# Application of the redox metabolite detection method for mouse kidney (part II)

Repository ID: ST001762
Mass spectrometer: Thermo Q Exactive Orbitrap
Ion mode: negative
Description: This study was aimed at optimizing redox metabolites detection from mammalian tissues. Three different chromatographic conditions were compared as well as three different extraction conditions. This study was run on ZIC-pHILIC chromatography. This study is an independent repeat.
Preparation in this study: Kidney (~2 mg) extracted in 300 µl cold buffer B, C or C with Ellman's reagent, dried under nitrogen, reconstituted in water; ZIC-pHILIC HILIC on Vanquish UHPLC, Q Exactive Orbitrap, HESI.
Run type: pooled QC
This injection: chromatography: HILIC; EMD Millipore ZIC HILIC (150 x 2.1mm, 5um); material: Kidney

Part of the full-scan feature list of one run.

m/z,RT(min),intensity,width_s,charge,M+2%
192.920,12.42,6.1e4,52,-,-
119.050,12.42,6.0e4,52,-,-
169.087,12.42,4.8e4,22,-,-
297.153,12.42,4.5e4,36,-,-
127.076,12.42,4.2e4,96,-,-
297.883,12.46,4.7e4,11,-,-
118.952,12.46,3.9e4,46,-,-
336.899,12.50,6.3e4,97,1,-
208.935,12.50,5.6e4,87,-,-
133.014,12.50,4.8e4,106,-,-
220.147,12.50,4.3e4,11,-,-
313.004,12.50,4.1e4,38,-,-
295.885,12.53,6.0e4,11,-,-
148.962,12.53,3.9e4,11,-,-
198.004,12.57,2.0e5,48,-,-
216.015,12.57,5.4e4,26,-,-
278.881,12.57,4.6e4,36,-,-
134.973,12.61,7.2e4,118,-,-
76.970,12.64,3.9e5,35,-,-
116.983,12.64,6.2e4,24,-,-
114.020,12.64,4.2e4,52,-,-
229.959,12.68,2.5e5,32,1,-
102.056,12.68,5.4e4,108,-,-
122.033,12.68,5.0e4,22,-,-
394.966,12.73,9.4e4,4,-,-
112.999,12.75,4.7e4,44,-,-
638.962,12.75,4.0e4,8,-,-
174.955,12.79,2.0e5,114,-,-
237.871,12.79,1.2e5,20,-,-
622.994,12.79,9.1e4,13,1,-
289.010,12.79,7.7e4,12,-,-
113.024,12.79,5.7e4,39,-,-
402.996,12.79,5.1e4,13,-,-
199.007,12.79,3.9e4,28,-,-
601.011,12.81,1.8e5,14,1,-
96.978,12.82,1.8e5,22,-,-
234.872,12.82,9.0e4,21,-,-
235.954,12.82,8.6e4,99,-,-
110.025,12.82,6.2e4,117,-,-
644.975,12.82,5.9e4,12,-,-
170.997,12.82,4.2e4,104,-,-
239.872,12.84,6.3e4,20,-,-
240.871,12.86,1.9e5,16,-,-
238.870,12.86,1.0e5,24,-,-
236.870,12.86,6.9e4,22,-,-
242.873,12.86,5.5e4,23,-,-
123.902,12.86,5.2e4,70,-,-
107.934,12.86,4.6e4,74,-,-
169.087,12.86,4.2e4,24,-,-
394.966,12.88,8.3e4,4,-,-
145.123,12.90,3.8e4,81,-,-
131.083,12.93,7.2e4,20,-,-
76.970,12.97,4.1e5,259,-,-
96.977,12.97,2.0e5,22,-,-
298.914,12.97,1.2e5,238,-,-
189.004,12.97,9.4e4,17,-,-
99.009,12.97,6.4e4,146,-,-
232.925,13.01,3.9e5,103,-,-
313.931,13.01,8.6e4,100,-,-
127.999,13.01,4.9e4,87,-,-
297.918,13.01,4.3e4,8,-,-
394.965,13.04,6.5e4,6,-,-
146.025,13.04,4.5e4,76,-,-
94.984,13.15,5.5e4,26,-,-
188.020,13.15,3.9e4,68,-,-
194.940,13.22,8.2e4,134,-,-
292.891,13.22,6.7e4,86,-,-
294.179,13.26,7.5e4,82,-,-
233.924,13.26,7.4e4,53,-,-
288.887,13.26,6.3e4,13,-,-
137.036,13.26,5.0e4,94,-,-
124.007,13.30,3.4e5,9,-,-
135.030,13.30,2.8e5,13,-,-
145.014,13.30,1.9e5,31,-,-
394.966,13.30,1.2e5,3,-,-
105.019,13.30,8.7e4,115,-,-
200.174,13.30,5.1e4,28,-,-
346.878,13.30,4.0e4,15,-,-
122.033,13.30,3.9e4,48,-,-
180.958,13.33,1.4e5,438,-,-
294.135,13.33,6.1e4,107,-,-
169.087,13.37,4.3e4,22,-,-
117.056,13.37,3.8e4,81,-,-
394.851,13.41,6.7e4,54,-,-
163.025,13.41,5.3e4,79,-,-
244.906,13.44,1.3e5,254,-,-
188.954,13.44,5.6e4,112,-,-
94.984,13.44,3.9e4,11,-,-
135.945,13.48,1.4e5,121,-,-
310.902,13.52,1.0e5,103,-,-
137.941,13.52,5.8e4,98,-,-
155.947,13.52,5.5e4,47,-,-
174.962,13.52,5.1e4,101,-,-
96.977,13.62,1.7e5,15,-,-
257.925,13.62,5.0e4,34,-,-
221.182,13.66,3.7e4,11,-,-
310.878,13.70,1.0e5,61,-,-
155.071,13.70,4.2e4,40,-,-
145.123,13.70,4.1e4,26,-,-
323.146,13.73,1.1e5,18,-,-
